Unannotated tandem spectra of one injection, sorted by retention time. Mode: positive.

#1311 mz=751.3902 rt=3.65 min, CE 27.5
96.9638 21
97.8733 8
119.9881 7
134.1619 8
365.2319 8
379.8166 8
399.1531 12
411.1204 8
443.1799 8
457.2315 33
500.2515 10
519.0109 8
637.2725 10
639.2916 9
649.3460 14
677.3430 100
678.3501 10
695.3418 11
703.3920 9
718.4190 59
733.4056 10
751.3943 81

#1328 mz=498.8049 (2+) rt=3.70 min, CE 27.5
84.0814 15
90.9774 26
96.9634 11
104.1074 12
123.1173 49
133.0863 12
158.9644 35
159.0656 16
164.9208 100
184.0738 14
202.1078 25
216.1235 98
226.9520 49
284.1867 11
284.6838 33
291.1941 12
294.8792 49
362.8661 21
391.7449 37
485.2869 16
498.8044 13
699.4070 12

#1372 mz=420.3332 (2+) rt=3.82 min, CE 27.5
80.9485 25
89.0603 35
90.9773 21
95.0861 32
96.9629 29
107.0860 19
121.1017 19
123.1172 20
133.0862 21
135.1171 100
149.1329 16
151.0970 20
153.1277 17
164.9208 28
171.1382 35
191.1799 41
195.1232 84
202.1080 20
216.1232 21
216.9232 17
294.8785 26
312.7153 16

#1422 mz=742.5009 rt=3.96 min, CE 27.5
96.9627 33
96.9656 27
118.0409 15
159.0765 93
176.1201 28
203.1074 21
219.1746 28
220.1785 23
232.1828 31
307.1295 100
325.1397 17
362.1833 16
363.1881 50
380.1956 45
381.1980 22
418.2475 19
437.2621 18
473.1929 43
484.7115 16
529.2496 25
584.2668 16
585.3129 35

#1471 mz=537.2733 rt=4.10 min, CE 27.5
57.0707 1
65.8889 3
65.8909 5
89.0603 3
96.9620 2
96.9653 2
97.1019 1
133.0862 1
135.0031 1
205.0240 2
221.0189 37
281.0765 1
284.9905 100
473.3016 5
537.2726 24

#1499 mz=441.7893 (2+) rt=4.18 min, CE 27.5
65.6844 26
65.6863 30
81.0706 17
90.9773 24
96.9651 17
102.0919 91
107.9674 17
123.1173 63
202.1076 33
216.1235 100
220.9348 48
234.1780 28
284.1864 22
284.6837 38
288.9223 27
334.7280 77
335.2292 25
341.3250 34
357.1476 54
441.7887 42
485.2865 15
585.3762 29

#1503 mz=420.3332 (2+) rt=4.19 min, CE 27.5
60.0817 25
80.9485 31
83.0862 20
89.0604 25
90.9773 26
95.0863 25
96.9640 50
109.1016 20
121.1017 20
123.1173 22
133.0863 34
135.1172 100
151.0967 23
153.1276 32
164.9208 25
171.1382 37
191.1799 43
195.1233 94
202.1078 24
216.1233 28
216.9229 17
312.7154 22

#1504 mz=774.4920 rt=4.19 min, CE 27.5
57.0707 4
59.0500 3
67.0504 1
89.0604 3
96.9624 1
103.0757 2
133.0862 3
135.1173 2
159.0766 9
163.0393 4
164.9212 1
166.0749 1
184.0740 2
203.1072 4
219.1018 14
259.1698 100
307.1295 2
310.2183 1
445.7077 1

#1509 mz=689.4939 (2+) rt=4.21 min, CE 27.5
96.9648 11
97.1018 5
102.0679 5
117.0915 13
124.0810 4
125.1330 4
131.0707 10
133.0863 100
146.0941 3
149.1176 10
161.1177 4
175.0966 4
177.1126 38
221.1388 9
237.1126 7
265.1648 5
268.6595 4
283.1763 5
352.8351 3
774.1160 3
1096.7815 4
1100.5814 3

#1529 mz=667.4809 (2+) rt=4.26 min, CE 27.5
96.9633 10
97.1018 11
102.0680 10
107.0707 5
115.0756 4
117.0915 13
121.1226 5
124.0811 4
131.0704 6
133.0863 100
149.1176 18
155.0992 5
175.0970 6
177.1125 49
184.0737 17
199.1259 5
219.1237 4
221.1390 7
311.2931 4
327.2022 4
378.8387 4
1085.0150 4

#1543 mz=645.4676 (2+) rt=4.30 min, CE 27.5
89.0604 84
90.0637 4
96.9634 7
97.1018 6
102.0682 5
107.0708 5
117.0915 16
121.1227 3
124.0811 7
131.0707 8
131.1073 3
133.0863 100
149.1176 16
155.0990 4
175.0971 3
177.1125 45
184.0738 3
199.1257 8
220.9346 4
221.1387 10
288.9224 13
309.1921 4

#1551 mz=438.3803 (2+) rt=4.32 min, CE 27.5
71.0864 17
80.9485 10
85.1019 8
89.0604 100
90.9773 10
96.9632 22
107.0709 9
107.9673 8
130.0869 4
133.0863 95
149.1173 14
151.0970 8
158.9645 9
164.9209 9
177.1127 20
195.1235 9
216.9235 6
227.2015 4
239.1493 67
262.8315 4
348.1568 4
366.0918 3

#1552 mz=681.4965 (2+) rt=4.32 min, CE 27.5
96.9628 8
96.9657 4
97.1019 9
111.1173 6
117.0915 14
124.0811 6
131.0705 5
133.0863 100
149.1176 14
155.0990 5
164.9209 5
175.0969 5
177.1126 36
184.0736 8
199.1258 7
221.1382 4
276.0822 4
384.5263 4
714.6589 4
866.5629 4
922.7564 4
1089.3885 4

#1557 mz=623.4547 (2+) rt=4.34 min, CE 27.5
87.0448 21
89.0604 100
96.9642 15
97.1018 8
102.0680 7
107.0708 6
111.1172 4
117.0915 10
121.1226 5
124.0811 9
131.0706 9
133.0863 99
149.1176 18
155.0993 6
161.1175 4
175.0969 5
177.1125 47
199.1255 6
203.1280 4
221.1384 9
265.1648 4
283.1756 5

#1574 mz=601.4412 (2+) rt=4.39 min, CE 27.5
83.0862 5
85.1018 14
87.0447 20
89.0604 100
90.0638 4
96.9627 4
96.9656 3
97.1018 9
102.0681 4
107.0708 8
117.0915 9
131.0708 7
133.0863 95
134.0898 3
149.1175 18
155.0994 5
175.0970 6
177.1125 38
199.1260 3
221.1390 6
265.1651 3
283.1755 3

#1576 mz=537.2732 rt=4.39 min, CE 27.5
57.0707 1
71.0863 1
85.9474 1
89.0605 2
91.0580 6
96.9640 4
124.9419 1
133.0864 2
133.1047 2
135.0032 2
164.9211 1
221.0190 36
223.0643 4
284.9905 87
299.0628 2
343.1320 1
355.0709 6
415.1291 2
473.2663 1
473.3014 61
473.3366 2
537.2729 100

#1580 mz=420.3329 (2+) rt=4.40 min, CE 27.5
60.0816 18
80.9486 23
83.0863 25
89.0603 33
90.9773 27
96.9650 31
109.1016 15
121.1015 20
133.0862 26
135.1172 100
153.1278 20
158.9646 23
164.9210 27
171.1383 28
191.1799 35
195.1232 84
202.1080 19
216.1237 17
216.9230 25
294.8790 26
312.7155 15
313.2157 15

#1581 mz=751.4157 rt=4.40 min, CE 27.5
96.9637 6
399.1548 4
441.2369 6
457.2314 19
480.8998 2
500.2502 6
514.2651 3
532.2394 3
609.2756 3
637.2723 4
639.2881 4
649.3474 23
675.3617 5
676.3770 4
677.2831 5
677.3419 100
678.3492 7
703.3932 6
705.4118 3
718.4181 51
733.4004 3
751.4128 9

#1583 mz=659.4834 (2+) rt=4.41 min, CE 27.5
96.9639 11
97.1017 9
102.0681 7
111.1174 5
117.0917 14
121.1228 5
124.0813 4
125.1330 4
131.0707 7
133.0863 100
146.0938 4
149.1175 18
155.0994 6
175.0973 4
177.1125 32
199.1258 5
221.1389 11
265.1658 4
539.2816 4
719.3448 8
757.2672 4
1174.1377 4

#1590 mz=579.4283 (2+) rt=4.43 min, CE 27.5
80.0552 6
83.0862 4
85.1019 16
87.0448 23
89.0604 95
96.9623 7
97.1018 5
102.0681 9
107.0709 7
117.0916 12
131.0708 6
133.0863 100
146.0939 4
149.1178 21
155.0995 7
175.0970 4
177.1125 38
221.1390 9
232.9087 5
283.1757 6
290.8675 4
300.8959 5

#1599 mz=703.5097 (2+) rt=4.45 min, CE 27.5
97.1018 5
102.0682 6
113.0603 3
117.0916 15
124.0810 7
131.0706 7
133.0863 100
149.1175 7
155.0996 4
159.1019 3
164.9211 6
177.1125 32
184.0739 5
199.1257 5
221.1390 8
226.9520 6
288.9228 6
432.7120 3
499.0802 4
560.2589 4
742.4237 3
1148.3806 3

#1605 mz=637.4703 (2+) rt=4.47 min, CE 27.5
89.0604 36
96.9623 3
96.9654 3
97.1018 2
102.0681 3
117.0915 4
124.0811 3
131.0708 3
133.0863 41
147.1172 3
149.1177 7
175.0969 3
177.1126 21
221.1392 3
239.0474 2
337.0243 9
393.0871 13
453.1464 2
469.1186 8
525.1813 48
581.2438 100
641.3001 3

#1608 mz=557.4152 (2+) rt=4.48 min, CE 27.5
80.0552 6
83.0863 5
85.1018 14
87.0448 16
89.0604 100
96.9630 6
97.1019 6
102.0681 9
107.0708 9
117.0916 10
124.0810 10
131.0707 7
133.0863 86
149.1177 20
164.9210 8
177.1125 36
199.1260 6
216.9234 6
221.1387 5
226.9524 8
283.1757 5
499.0787 7

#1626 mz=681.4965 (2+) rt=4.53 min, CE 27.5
96.9626 5
96.9656 5
97.1019 7
102.0682 7
113.0603 3
117.0915 12
121.1228 3
124.0813 3
131.0709 5
133.0863 100
146.0942 3
146.5743 3
149.1175 11
155.0992 4
175.0969 8
177.1125 38
184.0738 9
199.1259 5
221.1386 5
232.4717 3
283.1764 3
309.1915 4

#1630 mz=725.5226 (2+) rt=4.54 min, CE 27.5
111.1174 9
117.0914 16
124.0810 7
131.0707 11
133.0863 100
146.0941 5
149.1176 5
164.9208 5
175.0975 6
177.1127 42
199.1257 5
221.1389 10
287.2320 4
300.8959 10
306.8521 6
368.8833 5
385.8721 5
453.1665 4
651.1839 4
728.3724 5
1095.4088 4
1156.1061 4

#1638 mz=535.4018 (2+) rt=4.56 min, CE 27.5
80.0551 4
83.0863 3
85.1019 18
87.0447 19
89.0604 100
96.9653 4
97.1019 6
102.0681 5
107.0709 7
117.0915 8
121.1229 3
124.0811 6
131.0708 6
133.0863 88
146.0942 4
149.1176 14
155.0994 4
175.0970 4
177.1125 34
199.1257 3
221.1389 6
283.1756 5

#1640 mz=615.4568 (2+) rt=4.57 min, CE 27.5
85.1018 13
87.0447 20
89.0604 100
90.0637 5
96.9637 8
97.1018 10
102.0680 6
107.0709 5
117.0914 7
121.1228 7
131.0708 5
133.0863 91
134.0897 6
146.0941 5
149.1176 17
177.1125 34
179.1183 12
219.1748 9
221.1388 6
283.1755 6
343.1324 6
488.2834 8

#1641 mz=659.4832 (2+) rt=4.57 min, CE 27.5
96.9620 4
96.9649 7
97.1016 4
102.0681 4
117.0915 13
121.1228 6
124.0810 9
131.0705 6
133.0863 100
146.0940 4
149.1174 13
155.0995 5
164.9207 4
175.0969 4
177.1125 44
221.1391 10
239.1490 4
265.1644 5
283.1754 3
327.2012 5
719.3441 9
1027.3033 3

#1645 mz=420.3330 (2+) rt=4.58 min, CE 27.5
66.3657 28
80.9486 30
89.0604 31
90.9773 23
95.0862 29
96.9638 20
107.0861 19
109.1017 19
123.1172 29
133.0863 25
135.1172 100
151.0968 18
158.9647 16
164.9207 25
171.1385 29
191.1796 46
195.1232 100
202.1076 18
216.1236 19
216.9225 25
294.8792 16
312.7151 18

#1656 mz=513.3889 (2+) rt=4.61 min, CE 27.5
71.0864 19
73.0292 5
73.0657 7
80.0552 6
83.0862 4
85.1019 15
87.0448 17
89.0604 100
97.1018 5
99.1175 4
102.0681 7
107.0708 9
117.0915 5
124.0811 5
131.0707 5
133.0863 84
134.0897 5
149.1176 20
155.0995 4
164.9209 42
177.1126 32
221.1388 8

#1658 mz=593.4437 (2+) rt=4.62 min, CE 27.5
83.0862 6
85.1019 16
87.0448 22
89.0604 100
96.9631 8
97.1018 9
102.0681 8
107.0710 5
111.1174 6
117.0915 10
121.1228 5
124.0811 5
131.0707 8
133.0863 94
146.0942 8
149.1176 13
155.0990 5
177.1124 31
221.1390 9
285.6881 3
412.9138 3
555.4205 3

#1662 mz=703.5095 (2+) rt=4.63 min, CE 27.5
97.1019 4
113.0600 4
117.0916 15
124.0812 6
131.0706 10
133.0863 100
134.0894 5
149.1178 9
175.0970 6
177.1125 38
184.0735 10
221.1391 13
226.9519 7
265.1648 4
269.6375 4
283.1756 5
288.9223 4
486.3051 3
499.0782 9
611.5496 4
768.2856 4
927.0193 3

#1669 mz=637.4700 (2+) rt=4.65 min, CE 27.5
89.0604 60
96.9625 4
97.1019 6
102.0680 4
107.0707 3
117.0915 7
131.0706 5
133.0863 65
149.1176 12
155.0991 3
177.1125 26
184.0741 3
221.1386 5
283.1758 4
327.2027 3
337.0242 9
371.1629 3
393.0868 13
453.1435 4
469.1182 9
525.1813 45
581.2441 100

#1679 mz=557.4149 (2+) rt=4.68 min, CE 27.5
80.9487 5
85.1020 16
87.0448 20
89.0604 100
90.9773 7
96.9637 18
102.0681 6
124.0811 7
131.0707 6
133.0863 70
149.1176 13
155.0991 7
158.9642 9
164.9205 16
177.1125 21
216.9229 13
221.1387 9
226.9523 17
278.8938 5
283.1755 5
306.8522 5
499.0800 9

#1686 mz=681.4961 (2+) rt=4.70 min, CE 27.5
96.9634 17
97.1018 5
102.0681 10
107.0711 3
111.1174 4
117.0915 14
121.1228 4
124.0811 8
131.0707 6
133.0863 100
146.0941 5
149.1176 12
155.0994 7
175.0965 4
177.1126 37
184.0741 10
199.1256 4
221.1391 11
239.1502 3
283.1755 5
357.1471 3
860.6160 3

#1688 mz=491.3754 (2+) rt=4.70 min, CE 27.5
69.0706 5
71.0863 19
73.0292 5
80.0552 6
85.1018 16
87.0447 14
89.0604 100
96.9645 7
102.0681 8
107.0708 7
117.0916 6
121.1228 6
124.0811 9
133.0863 83
149.1174 21
155.0996 7
164.9208 17
177.1126 35
199.1259 7
221.1385 7
265.1647 5
371.1626 17

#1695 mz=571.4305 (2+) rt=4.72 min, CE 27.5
80.0551 4
85.1019 17
87.0447 17
89.0604 100
96.9622 5
97.1017 4
102.0681 8
107.0709 9
117.0914 6
124.0812 7
131.0708 8
133.0863 100
134.0897 7
149.1174 18
155.0995 4
164.9206 11
177.1125 31
199.1256 5
221.1389 10
283.1761 5
309.1911 5
513.0953 5

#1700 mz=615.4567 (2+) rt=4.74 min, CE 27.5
85.1019 15
87.0448 21
89.0604 100
90.0638 5
96.9638 7
97.1018 6
102.0682 7
107.0707 5
111.1171 4
117.0915 12
124.0810 5
131.0707 5
133.0863 99
134.0896 5
149.1176 16
175.0969 5
177.1125 34
199.1254 5
221.1387 8
265.1656 4
283.1752 4
343.1322 4

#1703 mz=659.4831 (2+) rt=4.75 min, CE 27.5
96.9632 7
96.9661 3
97.1018 6
102.0681 5
111.1174 5
117.0916 14
121.1227 4
124.0809 6
131.0708 7
133.0863 100
134.0898 3
146.0945 3
149.1176 16
155.0994 4
175.0970 4
177.1126 40
199.1262 3
221.1388 8
265.1651 3
283.1754 4
455.1721 4
719.3461 3

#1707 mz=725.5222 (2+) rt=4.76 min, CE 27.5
113.0604 5
117.0915 19
124.0811 4
131.0708 7
133.0864 100
134.0895 5
140.0894 3
149.1176 6
155.0994 6
177.1127 36
199.1258 5
221.1392 13
229.1456 5
300.8962 9
306.8526 4
317.8867 4
335.1268 10
385.1780 5
413.2654 4
425.0181 6
455.0294 5
456.0309 4

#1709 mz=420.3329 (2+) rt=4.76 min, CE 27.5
60.0817 23
66.3663 29
80.9486 36
89.0604 42
90.9773 30
95.0862 23
107.0861 18
109.1018 19
121.1015 22
123.1174 30
133.0863 29
135.1172 100
153.1278 21
158.9644 21
164.9211 21
171.1384 29
191.1798 43
195.1233 94
216.1234 26
216.9233 24
294.8799 29
312.7154 23

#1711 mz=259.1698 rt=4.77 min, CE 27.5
57.0708 7
68.9978 1
129.0186 100
129.0550 2
147.0655 1
185.0813 5
189.0760 3
203.1071 7
259.1699 16

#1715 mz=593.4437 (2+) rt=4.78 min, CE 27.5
83.0863 5
85.1019 19
87.0448 24
89.0604 97
91.0760 3
96.9623 8
96.9657 5
97.1019 10
102.0682 6
107.0709 6
117.0914 12
121.1229 4
124.0810 8
131.0708 6
133.0863 100
149.1176 19
175.0970 5
177.1126 37
199.1255 7
221.1391 8
283.1757 4
327.2022 4

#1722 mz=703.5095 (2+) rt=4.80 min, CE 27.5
97.1018 10
102.0683 4
111.1173 3
113.0604 3
117.0915 12
124.0812 7
131.0709 6
133.0863 100
134.0897 4
146.0944 5
149.1175 4
155.0995 5
175.0970 6
177.1126 33
184.0738 6
221.1389 7
226.9520 5
265.1655 4
283.1753 3
288.9234 5
327.2032 3
367.0797 5

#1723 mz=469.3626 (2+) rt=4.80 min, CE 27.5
65.9607 33
71.0864 20
73.0655 7
83.0863 5
85.1019 19
87.0448 11
89.0604 100
91.0759 6
96.9618 8
96.9651 12
97.1017 8
102.0682 7
107.0709 7
117.0916 6
124.0813 9
133.0863 94
134.0897 7
149.1175 20
177.1126 27
199.0372 8
248.8827 7
343.1318 9

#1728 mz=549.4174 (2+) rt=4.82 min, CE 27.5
80.0552 4
83.0863 5
85.1019 17
87.0448 15
89.0604 100
96.9639 8
97.1018 9
102.0682 4
107.0709 6
111.1172 4
117.0915 8
121.1017 4
121.1228 6
124.0811 6
131.0708 4
133.0863 86
149.1175 14
155.0997 5
177.1125 29
199.1258 6
221.1389 8
283.1755 5

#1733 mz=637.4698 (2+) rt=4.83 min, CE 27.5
89.0604 79
96.9647 5
97.1018 6
102.0681 3
107.0708 4
111.1174 3
117.0915 11
124.0812 3
131.0704 7
133.0863 84
149.1176 12
155.0993 3
175.0968 3
177.1125 35
221.1389 7
265.1661 4
283.1761 3
337.0243 10
393.0863 13
469.1179 6
525.1815 56
581.2441 100

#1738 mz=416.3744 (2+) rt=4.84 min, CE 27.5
66.3980 100
66.3999 59
82.9456 30
89.0604 59
90.9774 49
96.9643 84
119.0860 72
120.0894 42
147.0657 40
164.9209 94
220.9350 47
222.8798 89
232.9088 32
250.6350 28
280.8908 28
288.9228 30
297.2796 28
358.1507 78
587.4843 28
659.9000 37
706.1973 34
792.2598 35

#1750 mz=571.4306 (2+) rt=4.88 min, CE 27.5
80.0552 5
85.1019 14
87.0447 13
89.0604 100
96.9641 12
97.1018 4
102.0682 5
107.0707 4
117.0916 8
121.1229 5
124.0811 6
131.0708 6
133.0863 77
134.0896 4
149.1176 18
155.0993 4
164.9210 5
177.1125 31
199.1259 5
221.1390 5
265.1658 3
283.1755 4

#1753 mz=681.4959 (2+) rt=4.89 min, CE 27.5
96.9617 4
96.9650 12
97.1017 7
102.0681 6
111.1173 4
113.0601 4
117.0915 19
121.1227 5
124.0811 7
131.0706 11
133.0863 100
134.0895 3
146.0944 4
149.1176 13
161.1176 3
175.0971 5
177.1126 47
184.0739 4
199.1257 4
221.1391 10
265.1654 5
283.1761 6

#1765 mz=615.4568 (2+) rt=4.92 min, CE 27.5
85.1019 16
87.0447 21
89.0604 99
90.0637 3
96.9641 10
97.1018 7
102.0681 7
107.0708 5
117.0914 15
121.1227 4
124.0810 5
131.0707 7
133.0863 100
134.0895 4
149.1176 15
155.0993 5
175.0967 4
177.1125 32
221.1388 8
265.1648 3
283.1755 5
343.1313 3

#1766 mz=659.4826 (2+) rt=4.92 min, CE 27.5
96.9650 6
97.1017 9
102.0682 8
111.1173 5
117.0915 12
121.1226 4
123.1172 5
124.0812 8
131.0706 10
133.0863 100
149.1176 16
155.0993 4
177.1125 39
199.1258 5
221.1390 10
239.1492 5
283.2641 3
284.2669 4
309.1911 4
340.3215 32
341.3250 50
659.4916 21

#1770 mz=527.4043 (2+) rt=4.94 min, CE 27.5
73.0655 7
80.0550 5
85.1019 21
87.0447 11
89.0604 100
96.9622 9
96.9657 6
97.1017 6
99.1174 5
102.0919 5
107.0708 10
117.0915 6
124.0812 7
133.0863 94
134.0895 8
149.1177 18
164.9209 19
177.1125 33
221.1384 6
306.8524 8
327.2020 5
357.1471 6

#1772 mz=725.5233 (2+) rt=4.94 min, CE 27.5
102.0681 6
102.0919 44
103.0952 9
111.1174 9
117.0915 19
123.1174 6
124.0811 8
131.0706 6
133.0863 100
155.0996 8
175.0969 8
177.1126 42
199.1254 6
221.1390 8
300.8962 7
303.2004 7
335.1246 6
340.3210 27
341.3247 29
342.3279 14
385.1799 5
725.5312 6

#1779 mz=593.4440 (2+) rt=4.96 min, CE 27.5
83.0863 8
85.1019 20
87.0447 22
89.0604 100
96.9647 6
97.1019 8
102.0680 9
107.0709 6
111.1173 4
117.0915 12
124.0811 8
131.0707 5
133.0863 92
146.0941 5
149.1176 17
155.0993 8
175.0972 6
177.1124 35
199.1260 5
221.1388 7
265.1653 4
283.1755 5

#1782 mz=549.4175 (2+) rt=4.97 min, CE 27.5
80.0550 4
83.0862 4
85.1019 20
87.0447 20
89.0603 100
96.9650 9
97.1018 5
102.0682 9
107.0708 7
117.0914 7
121.1227 4
124.0809 8
131.0705 5
133.0863 89
146.0942 3
149.1174 15
155.0995 5
175.0969 3
177.1124 31
221.1385 8
283.1758 5
327.2015 4

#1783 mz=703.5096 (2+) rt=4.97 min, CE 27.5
97.1018 8
102.0681 6
111.1173 5
117.0914 14
124.0811 5
131.0707 9
133.0863 100
134.0898 4
149.1176 9
155.0993 6
161.1174 3
164.9210 3
175.0968 5
177.1125 44
184.0736 10
199.1259 5
219.1234 3
221.1384 9
226.9520 6
288.9224 7
367.0791 6
499.0790 3

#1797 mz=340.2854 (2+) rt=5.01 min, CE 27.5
57.0703 3
58.0656 52
58.0672 9
62.0604 10
81.0701 13
84.0810 9
95.0862 4
96.9635 4
102.0919 12
123.1173 62
140.1437 28
212.1649 16
258.1705 100
259.1739 7
283.2637 71
284.2673 8
300.2901 5
340.2857 44
366.3376 4
380.2802 13
397.3068 23
540.4266 10

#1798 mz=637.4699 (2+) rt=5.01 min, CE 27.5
89.0604 90
96.9645 6
97.1017 8
102.0681 7
107.0709 4
111.1173 5
117.0916 12
121.1227 5
131.0707 7
133.0863 99
146.0942 5
149.1176 13
155.0992 7
175.0969 6
177.1126 45
199.1258 6
221.1390 9
337.0240 10
393.0868 12
469.1177 8
525.1815 54
581.2437 100

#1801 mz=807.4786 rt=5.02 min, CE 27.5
184.0737 3
213.0612 4
227.0772 4
237.0850 5
239.0639 4
253.0803 9
328.0876 5
371.2072 5
399.1906 4
441.2370 15
457.2319 100
471.2111 6
472.2193 6
499.2415 7
500.2494 5
514.2661 33
546.2557 9
587.3301 4
675.3625 4
676.3708 5
703.3938 6
718.4175 39

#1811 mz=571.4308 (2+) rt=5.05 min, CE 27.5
80.0552 4
83.0863 4
85.1019 19
87.0447 19
89.0604 100
96.9627 9
97.1018 6
102.0681 4
107.0708 8
117.0915 9
124.0811 6
131.0706 9
133.0863 92
134.0898 4
149.1175 19
155.0993 5
164.9209 6
175.0971 4
177.1125 29
199.1259 5
221.1387 7
283.1754 5

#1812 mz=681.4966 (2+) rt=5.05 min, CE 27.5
96.9645 16
97.1018 9
102.0682 7
117.0916 23
124.0811 11
131.0708 10
133.0864 100
140.1438 7
141.1472 6
149.1175 14
177.1125 46
184.0738 4
199.1257 6
221.1387 10
265.1654 5
283.1759 6
327.2021 6
340.3217 11
341.3250 19
342.3278 12
424.3256 8
425.3297 9

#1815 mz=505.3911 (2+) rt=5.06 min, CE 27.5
71.0864 22
80.9486 10
83.0862 8
85.1020 17
87.0448 16
89.0604 100
97.1018 8
117.0914 9
133.0863 94
135.1171 9
149.1176 19
163.1121 74
164.1155 43
164.9209 26
177.1126 29
216.9231 10
219.1750 12
220.1783 8
232.9084 35
300.8961 21
379.2356 39
385.1796 8

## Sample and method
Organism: Homo sapiens
Mass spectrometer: Thermo Q Exactive Orbitrap
Preparation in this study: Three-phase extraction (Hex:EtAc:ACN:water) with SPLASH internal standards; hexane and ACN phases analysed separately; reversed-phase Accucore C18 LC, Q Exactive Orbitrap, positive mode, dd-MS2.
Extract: acetonitrile phase (polar lipids)
Clinical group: healthy
Material: adipose tissue
Run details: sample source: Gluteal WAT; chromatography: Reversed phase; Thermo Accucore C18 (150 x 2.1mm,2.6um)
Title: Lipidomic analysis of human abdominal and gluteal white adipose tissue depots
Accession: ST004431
